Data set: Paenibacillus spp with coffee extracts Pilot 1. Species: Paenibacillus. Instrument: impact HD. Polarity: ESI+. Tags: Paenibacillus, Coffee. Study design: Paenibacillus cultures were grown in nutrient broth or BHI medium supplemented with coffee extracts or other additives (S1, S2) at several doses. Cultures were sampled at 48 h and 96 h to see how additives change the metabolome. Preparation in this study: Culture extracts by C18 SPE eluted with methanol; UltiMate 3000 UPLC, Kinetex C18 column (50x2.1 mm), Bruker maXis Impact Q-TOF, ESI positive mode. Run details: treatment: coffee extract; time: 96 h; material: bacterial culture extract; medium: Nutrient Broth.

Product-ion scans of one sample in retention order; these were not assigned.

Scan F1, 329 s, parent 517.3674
strong (>30%): 517.366
medium (5-30%): 104.957 186.971 268.980
weak (<5%): 64.933 128.920 214.942 228.961

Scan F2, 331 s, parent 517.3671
strong (>30%): 517.368
medium (5-30%): 104.957 186.971
weak (<5%): 70.021 106.930 128.923 163.010 195.065 268.979 307.095

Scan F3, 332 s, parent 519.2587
strong (>30%): 517.368 519.258
weak (<5%): 128.921 195.064 228.964

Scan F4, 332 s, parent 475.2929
strong (>30%): 251.028 307.095 473.339
medium (5-30%): 252.031 308.099 363.162 364.165
weak (<5%): 104.955 186.970 228.959

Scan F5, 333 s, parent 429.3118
strong (>30%): 429.312
medium (5-30%): 104.956 182.929
weak (<5%): 64.935 120.997 262.964 268.976 427.197

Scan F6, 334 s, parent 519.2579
strong (>30%): 519.259
medium (5-30%): 517.368
weak (<5%): 104.957 123.084 128.918 251.029 307.094 363.162

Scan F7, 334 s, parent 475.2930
strong (>30%): 251.029 307.095 363.162 473.340
medium (5-30%): 104.956 252.033 308.100 364.166 419.226
weak (<5%): 128.921 147.087 174.991 269.039 309.102

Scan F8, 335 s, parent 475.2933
strong (>30%): 251.028 307.095 363.161
medium (5-30%): 252.032 308.099 364.166 473.340
weak (<5%): 104.956 228.964 269.040 325.110

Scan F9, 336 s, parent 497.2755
strong (>30%): 441.210 497.275
medium (5-30%): 104.955 128.920 182.928 186.972 262.970 385.144 442.216
weak (<5%): 172.954 459.234

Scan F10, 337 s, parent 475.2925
strong (>30%): 251.029 307.096 363.161
medium (5-30%): 252.032 308.099 364.165
weak (<5%): 147.089 309.105 325.111 419.230 473.339

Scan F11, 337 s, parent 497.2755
strong (>30%): 441.211 497.274
medium (5-30%): 104.958 186.972 442.215
weak (<5%): 264.937 268.981 385.149

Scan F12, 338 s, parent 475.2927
strong (>30%): 251.028 307.096 363.162
medium (5-30%): 252.032 308.098 364.163
weak (<5%): 309.101 365.167 419.224

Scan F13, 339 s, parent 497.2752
strong (>30%): 441.208 497.275
medium (5-30%): 104.956 186.972 442.213
weak (<5%): 172.958 385.147

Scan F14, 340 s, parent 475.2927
strong (>30%): 251.029 307.095 363.161
medium (5-30%): 252.031 308.099 364.165
weak (<5%): 104.957 174.988 186.969 269.041 309.099 325.107 365.164 419.224

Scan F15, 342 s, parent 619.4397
strong (>30%): 477.985 540.004 558.015 619.439
medium (5-30%): 289.927 331.942 351.950 393.962 413.970 415.965 455.983 457.978 475.989 541.005

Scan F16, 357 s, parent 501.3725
strong (>30%): 501.372
medium (5-30%): 104.957 186.971
weak (<5%): 123.084 128.922 172.953 175.009 176.040 195.063 268.980 305.146 430.361 431.366 499.361

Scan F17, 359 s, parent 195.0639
strong (>30%): 110.036 138.035 195.063
medium (5-30%): 83.021 109.005 123.009
weak (<5%): 69.002 111.020 139.037 154.044

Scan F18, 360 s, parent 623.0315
strong (>30%): 477.984 540.004 558.014 623.030
medium (5-30%): 228.962 289.927 331.941 351.949 393.961 413.969 415.965 455.982 475.989 541.007

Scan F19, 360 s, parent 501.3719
strong (>30%): 501.373
medium (5-30%): 104.956 123.084 128.922 186.970 430.360
weak (<5%): 90.939 172.953 176.040 184.863 195.063 268.982 432.391

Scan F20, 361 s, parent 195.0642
strong (>30%): 138.036
medium (5-30%): 83.021 110.036 123.010 139.039 195.063
weak (<5%): 69.003 109.004 154.044

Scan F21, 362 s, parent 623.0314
strong (>30%): 477.984 540.003 558.014 623.031
medium (5-30%): 289.928 331.943 351.949 393.964 413.970 415.965 455.982 457.976 475.989 541.005

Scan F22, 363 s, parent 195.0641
strong (>30%): 110.036 138.035
medium (5-30%): 83.019 109.005 123.010 195.064
weak (<5%): 111.020 139.040 154.044

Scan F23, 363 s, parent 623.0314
strong (>30%): 477.985 540.003 558.012 623.032
medium (5-30%): 289.929 331.944 351.950 393.961 413.970 415.965 455.982 457.977 475.989 541.006

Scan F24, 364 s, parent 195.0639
strong (>30%): 138.035
medium (5-30%): 83.020 110.036 123.010 139.039 195.064
weak (<5%): 109.005 154.046

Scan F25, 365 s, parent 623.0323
strong (>30%): 477.985 540.003 558.014 623.031
medium (5-30%): 289.927 331.942 351.949 393.961 413.969 415.964 455.981 457.978 475.990 541.006

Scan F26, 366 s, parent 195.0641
strong (>30%): 138.035 195.065
medium (5-30%): 83.020 109.005 110.036 123.010 139.038
weak (<5%): 69.002 70.023 81.004 154.046

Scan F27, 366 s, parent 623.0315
strong (>30%): 477.984 540.004 558.016 623.031
medium (5-30%): 228.962 331.942 351.948 393.963 413.971 415.964 455.983 457.982 475.989 541.005

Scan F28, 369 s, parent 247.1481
strong (>30%): 124.054
medium (5-30%): 70.021 80.908 98.024 107.026 120.047 125.060 148.058 154.046 165.087 189.089

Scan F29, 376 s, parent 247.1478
strong (>30%): 124.053
medium (5-30%): 82.906 107.026 120.046 148.058 154.044 165.086

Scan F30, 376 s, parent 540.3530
strong (>30%): 540.353
medium (5-30%): 104.957 184.864 214.946 228.964 282.262 496.321 497.273
weak (<5%): 128.924 186.970 256.248 311.285 496.830 498.272

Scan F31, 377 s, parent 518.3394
strong (>30%): 515.385 518.338
medium (5-30%): 104.957 123.084 128.920 186.970 188.943 214.948 228.965 268.981 381.286 516.393
weak (<5%): 184.862 444.374

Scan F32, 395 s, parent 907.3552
strong (>30%): 907.355
weak (<5%): 515.198

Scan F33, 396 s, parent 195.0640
strong (>30%): 138.035
medium (5-30%): 83.020 110.037 123.009 195.063
weak (<5%): 69.002 98.023 139.039

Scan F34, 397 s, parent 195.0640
strong (>30%): 138.035 195.064
medium (5-30%): 83.020 110.036 123.010
weak (<5%): 98.023 109.004 139.038

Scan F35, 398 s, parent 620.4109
strong (>30%): 540.004 620.410
medium (5-30%): 477.985 558.019
weak (<5%): 331.943 351.947 393.962 413.972 415.965 455.983 475.988 541.009 576.382 576.885

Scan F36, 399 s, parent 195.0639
strong (>30%): 110.036 138.036
medium (5-30%): 83.021 109.005 123.010 195.063
weak (<5%): 98.022 139.040

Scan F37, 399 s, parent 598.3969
strong (>30%): 598.396
medium (5-30%): 519.256
weak (<5%): 144.050 166.061 184.863 195.065 214.946 228.962 268.981 520.261 532.855 554.367 554.871 555.374

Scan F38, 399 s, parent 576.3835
strong (>30%): 576.383
weak (<5%): 104.957 133.056 144.045 184.864 186.972 329.231 411.239 519.257 532.356 573.527

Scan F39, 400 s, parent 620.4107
strong (>30%): 540.002 620.410
medium (5-30%): 393.961 455.980 475.991 477.986 541.005 558.015 576.380 576.882
weak (<5%): 228.962 331.942 415.971 554.373

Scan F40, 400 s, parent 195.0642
strong (>30%): 138.036
medium (5-30%): 83.020 110.036 123.009 195.063
weak (<5%): 69.001 109.006 139.039

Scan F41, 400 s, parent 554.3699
strong (>30%): 554.368
weak (<5%): 104.957 133.055 144.047 176.040 177.088 184.862 186.971 228.962 266.872 346.780 413.260 510.343 551.631

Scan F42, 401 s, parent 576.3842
strong (>30%): 576.382
weak (<5%): 104.957 184.865 185.865 266.879 329.224 346.779 413.259 495.297 519.265 532.356 532.856 533.354 573.534

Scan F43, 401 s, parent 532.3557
strong (>30%): 532.356
weak (<5%): 64.933 104.956 133.055 184.864 186.970 231.037 254.968 266.873 268.979 300.990 346.779 458.395 495.297

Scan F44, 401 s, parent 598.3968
strong (>30%): 519.258 598.397
medium (5-30%): 184.864 520.264 554.370
weak (<5%): 104.956 133.054 186.974 214.946 228.962 268.983 532.353 554.872 555.370

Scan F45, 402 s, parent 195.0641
strong (>30%): 138.036
medium (5-30%): 110.036 123.010 195.064
weak (<5%): 83.020 109.004 111.020 139.038

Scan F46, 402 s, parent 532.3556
strong (>30%): 532.356
medium (5-30%): 184.864 495.297
weak (<5%): 104.956 123.089 186.972 228.965 252.857 266.875 282.270 346.778 363.163

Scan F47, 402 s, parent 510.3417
strong (>30%): 510.342
weak (<5%): 104.956 133.054 144.048 162.878 184.865 186.970 266.874 507.320

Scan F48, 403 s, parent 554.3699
strong (>30%): 554.369
weak (<5%): 104.957 184.863 195.065 228.963 242.827 254.964 266.875 346.777 413.256 510.341 510.845 551.630 552.634

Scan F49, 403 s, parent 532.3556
strong (>30%): 532.355
medium (5-30%): 104.956 184.865 495.297
weak (<5%): 172.953 228.963 242.827 266.875 346.780 363.161 417.239 458.393 488.335 496.303

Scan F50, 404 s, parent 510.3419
strong (>30%): 510.341
medium (5-30%): 104.956 184.864 186.971
weak (<5%): 128.922 162.886 196.067 256.246 266.873 268.978 283.245 346.774 507.371

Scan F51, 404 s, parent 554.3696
strong (>30%): 554.368
medium (5-30%): 184.865
weak (<5%): 104.956 142.910 162.879 186.970 195.065 228.964 254.965 266.877 284.803 413.256 551.356 551.634

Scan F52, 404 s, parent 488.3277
strong (>30%): 104.956 186.972 488.326
medium (5-30%): 172.954 176.042 184.866 185.867 195.060 254.965 266.876 268.982 323.141
weak (<5%): 175.011 194.058

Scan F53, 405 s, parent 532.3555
strong (>30%): 532.354
medium (5-30%): 184.864 495.298 496.294
weak (<5%): 104.958 186.975 228.966 242.833 254.966 266.874 268.976 344.786 346.775 458.396

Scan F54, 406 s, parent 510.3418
strong (>30%): 510.341
medium (5-30%): 104.956 184.865 186.974
weak (<5%): 172.953 256.246 266.875 268.985 283.248 284.799 357.129 507.322 507.362

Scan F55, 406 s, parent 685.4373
strong (>30%): 685.437
medium (5-30%): 519.258
weak (<5%): 64.933 184.863 186.969 214.945 228.962 254.965 266.875 346.782 421.121 520.265

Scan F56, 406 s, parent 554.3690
strong (>30%): 184.865 554.369
medium (5-30%): 104.956 186.972 195.060 228.965 266.875 413.255 510.342 510.839 511.297 512.292 551.634 552.630

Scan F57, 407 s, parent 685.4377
strong (>30%): 685.438
medium (5-30%): 519.259
weak (<5%): 104.957 138.951 162.881 172.953 184.864 186.971 214.947 228.963 242.827 346.780 421.131 520.261

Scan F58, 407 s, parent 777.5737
strong (>30%): 777.574
weak (<5%): 162.878 184.863 228.968 268.982 346.775 424.765 505.318 670.950 709.992 738.504 757.523 774.562 775.536

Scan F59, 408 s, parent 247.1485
strong (>30%): 124.054
medium (5-30%): 80.907 107.025 148.057 165.086 184.865
weak (<5%): 104.958

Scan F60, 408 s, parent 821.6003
strong (>30%): 821.603
weak (<5%): 158.125 184.865 186.970 242.827 348.880 519.259 685.442 782.533 786.544 819.064 819.316 819.568 819.817

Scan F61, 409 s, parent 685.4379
strong (>30%): 685.438
medium (5-30%): 519.260
weak (<5%): 104.957 176.038 184.863 186.970 188.946 228.964 242.827 266.872 284.794 346.774 421.132 520.261

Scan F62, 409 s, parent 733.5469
strong (>30%): 733.544
weak (<5%): 184.866 186.972 254.963 284.796 709.484 709.729 709.985 710.235 731.242

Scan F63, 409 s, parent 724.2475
strong (>30%): 685.436 686.442 724.245
medium (5-30%): 104.956 687.444 709.735 709.984
weak (<5%): 184.864 268.979 346.777 554.365 709.484 710.230 721.379

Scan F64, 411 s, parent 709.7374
strong (>30%): 707.168 708.170 709.737
medium (5-30%): 184.866 228.965 268.978 284.795 467.807 551.325 607.390 608.395 663.454 670.971
weak (<5%): 664.459

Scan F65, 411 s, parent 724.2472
strong (>30%): 685.437 686.443 724.247
medium (5-30%): 687.444 709.730 709.983
weak (<5%): 228.964 284.795 454.972 645.497 709.500 720.739 720.990 721.475

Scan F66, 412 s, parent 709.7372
strong (>30%): 707.172 708.172 709.737
medium (5-30%): 495.260 551.323 607.397 608.393 663.456
weak (<5%): 184.865 228.960 266.875 496.327 664.461 706.520

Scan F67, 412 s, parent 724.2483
strong (>30%): 685.438 686.441 724.248
medium (5-30%): 687.440 709.482 709.741 709.988 710.236
weak (<5%): 429.275 519.263 710.493 720.732 720.989 721.383

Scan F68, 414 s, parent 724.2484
strong (>30%): 685.437 686.441 724.249
medium (5-30%): 184.864 687.439 709.486 709.735 709.986
weak (<5%): 186.971 525.349 710.238 710.490 720.985 721.493

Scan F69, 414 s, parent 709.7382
strong (>30%): 707.171 708.169 709.738
medium (5-30%): 184.866 228.962 495.265 607.395 663.455
weak (<5%): 284.800 496.328 551.336 552.329 664.461 707.470

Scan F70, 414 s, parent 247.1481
strong (>30%): 124.054
medium (5-30%): 120.047 125.057 148.057 165.085 184.866
weak (<5%): 104.957 107.023 166.981

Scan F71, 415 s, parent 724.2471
strong (>30%): 685.438 686.440 724.245
medium (5-30%): 687.444 709.490 709.740 709.983
weak (<5%): 228.964 284.798 346.782 496.329 703.439 710.246 721.000

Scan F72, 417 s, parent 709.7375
strong (>30%): 709.736
medium (5-30%): 184.864 228.965 551.324 555.369 583.389 607.388 663.447 707.169 708.173
weak (<5%): 254.962 284.797 641.434 664.457

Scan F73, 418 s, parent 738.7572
strong (>30%): 735.505 738.758
medium (5-30%): 184.863 228.962 467.306 709.735 723.994 724.247 724.496 724.745 734.996 735.253 735.750 736.004

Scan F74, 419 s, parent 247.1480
strong (>30%): 124.054 148.059
medium (5-30%): 107.024 165.086 184.865
weak (<5%): 83.021 120.047 166.088

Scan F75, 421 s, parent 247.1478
strong (>30%): 124.054
medium (5-30%): 107.026 125.057 148.058 165.084 184.865
weak (<5%): 120.048 189.088

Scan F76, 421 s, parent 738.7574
strong (>30%): 738.758
medium (5-30%): 184.865 389.242 519.264 723.999 724.248 724.498 724.753 725.001 735.003 735.253 735.502 735.755 736.091

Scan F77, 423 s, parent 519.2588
strong (>30%): 519.257
medium (5-30%): 104.956 184.864
weak (<5%): 123.084 182.869 185.864 186.968 242.825 251.112 444.379 517.357 517.471

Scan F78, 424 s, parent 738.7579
strong (>30%): 735.250 735.507 738.756
medium (5-30%): 184.867 346.781 723.996 724.247 724.495 724.758 725.002 735.001 735.752 736.007 736.273

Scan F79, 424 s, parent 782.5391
strong (>30%): 738.759 782.544
medium (5-30%): 184.863 723.996 724.247 724.494 735.260 738.510 739.007 739.260 746.510 750.022 767.778 778.930

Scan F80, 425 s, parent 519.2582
strong (>30%): 519.258
medium (5-30%): 184.866
weak (<5%): 104.957 123.085 128.921 172.953 185.865 186.972 266.880 284.801 444.379 517.253 517.374 517.467

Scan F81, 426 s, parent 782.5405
strong (>30%): 738.506 738.759 782.541
medium (5-30%): 184.864 709.731 724.498 735.254 735.496 739.002 739.262 739.505 749.766 757.532 779.319

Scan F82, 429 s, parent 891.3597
strong (>30%): 891.361
weak (<5%): 162.964 184.864 415.135 416.140 499.197 889.394 889.615

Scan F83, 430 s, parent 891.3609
strong (>30%): 891.359
medium (5-30%): 415.136
weak (<5%): 184.864 186.971 228.967 268.983 346.777 416.140 587.540 805.317 888.638

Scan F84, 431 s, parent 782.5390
strong (>30%): 738.506 738.753 739.005 782.539
medium (5-30%): 709.734 724.496 735.246 739.253 739.506 746.258 749.759 760.768 764.520 768.033

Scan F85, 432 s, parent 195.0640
strong (>30%): 138.035 195.063
medium (5-30%): 83.021 109.004 110.036 123.010
weak (<5%): 81.005 97.001 98.023 111.021 111.035 139.040

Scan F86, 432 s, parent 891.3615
strong (>30%): 891.363
medium (5-30%): 228.961 415.136
weak (<5%): 172.956 176.041 214.948 226.931 268.984 366.816 525.344 685.439 888.618 889.109

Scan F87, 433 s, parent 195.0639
strong (>30%): 110.036 138.035 195.064
medium (5-30%): 83.021 111.020 123.010
weak (<5%): 70.022 95.012 109.004 139.036

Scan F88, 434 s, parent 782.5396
strong (>30%): 738.503 738.758 739.006 782.539
medium (5-30%): 228.963 724.249 724.500 735.252 735.505 739.255 739.520 739.761 764.278 779.526

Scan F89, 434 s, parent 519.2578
strong (>30%): 519.257
medium (5-30%): 104.956 184.865
weak (<5%): 123.084 162.878 172.953 176.041 186.970 346.774 444.373 445.383 446.387 516.366 517.469

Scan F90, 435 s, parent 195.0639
strong (>30%): 138.035
medium (5-30%): 83.019 109.003 110.036 123.009 195.063
weak (<5%): 69.002 111.037

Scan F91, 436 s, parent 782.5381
strong (>30%): 738.510 738.753 739.007 782.539
medium (5-30%): 724.250 724.500 735.500 735.755 739.258 739.508 739.761 768.279 779.529 780.129
